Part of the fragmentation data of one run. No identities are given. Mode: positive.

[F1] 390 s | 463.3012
Mz=294.314 rel=1000; Mz=463.302 rel=929; Mz=312.319 rel=328
Mz=161.134 rel=122; Mz=337.160 rel=103; Mz=145.103 rel=76
Mz=135.119 rel=68; Mz=295.303 rel=65; Mz=215.026 rel=60
Mz=177.127 rel=56

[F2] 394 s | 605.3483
Mz=327.191 rel=1000; Mz=328.194 rel=194; Mz=301.143 rel=100
Mz=327.127 rel=57

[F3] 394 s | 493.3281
Mz=268.299 rel=1000; Mz=184.074 rel=517; Mz=208.030 rel=485
Mz=100.041 rel=462; Mz=190.017 rel=395; Mz=269.297 rel=195
Mz=368.309 rel=173; Mz=126.052 rel=163; Mz=350.305 rel=158
Mz=155.007 rel=125

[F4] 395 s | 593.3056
Mz=315.156 rel=1000; Mz=301.140 rel=538; Mz=316.158 rel=176
Mz=302.146 rel=101; Mz=245.081 rel=59

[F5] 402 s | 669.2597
Mz=301.139 rel=1000; Mz=391.105 rel=642; Mz=392.108 rel=138
Mz=302.139 rel=137; Mz=327.075 rel=70; Mz=393.108 rel=46

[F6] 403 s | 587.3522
Mz=301.139 rel=1000; Mz=309.201 rel=568; Mz=302.137 rel=131
Mz=310.204 rel=126

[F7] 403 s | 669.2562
Mz=301.137 rel=1000; Mz=391.104 rel=619; Mz=302.143 rel=168
Mz=327.079 rel=160; Mz=302.117 rel=115; Mz=392.104 rel=107
Mz=667.401 rel=79; Mz=270.074 rel=57; Mz=341.256 rel=57
Mz=389.255 rel=51

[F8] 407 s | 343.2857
Mz=301.139 rel=1000; Mz=327.083 rel=292; Mz=184.073 rel=159
Mz=302.146 rel=152; Mz=341.203 rel=119; Mz=341.254 rel=90
Mz=328.096 rel=75; Mz=95.093 rel=53; Mz=251.053 rel=51
Mz=264.279 rel=49

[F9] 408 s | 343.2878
Mz=301.140 rel=1000; Mz=327.077 rel=570; Mz=302.147 rel=279
Mz=264.268 rel=171; Mz=184.081 rel=142; Mz=328.088 rel=142
Mz=301.094 rel=136; Mz=153.072 rel=69; Mz=150.131 rel=60
Mz=249.013 rel=60

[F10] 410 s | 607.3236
Mz=329.170 rel=1000; Mz=301.138 rel=608; Mz=330.172 rel=296
Mz=302.138 rel=122; Mz=329.115 rel=92; Mz=245.081 rel=56
Mz=331.172 rel=42

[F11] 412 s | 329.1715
Mz=327.078 rel=1000; Mz=233.036 rel=959; Mz=251.046 rel=698
Mz=153.070 rel=484; Mz=152.062 rel=477; Mz=228.095 rel=300
Mz=229.099 rel=269; Mz=234.042 rel=148; Mz=215.023 rel=127
Mz=168.055 rel=116

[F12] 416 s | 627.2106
Mz=301.139 rel=1000; Mz=302.144 rel=197; Mz=349.059 rel=165

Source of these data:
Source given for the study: animalia
MS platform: maXis
Preparation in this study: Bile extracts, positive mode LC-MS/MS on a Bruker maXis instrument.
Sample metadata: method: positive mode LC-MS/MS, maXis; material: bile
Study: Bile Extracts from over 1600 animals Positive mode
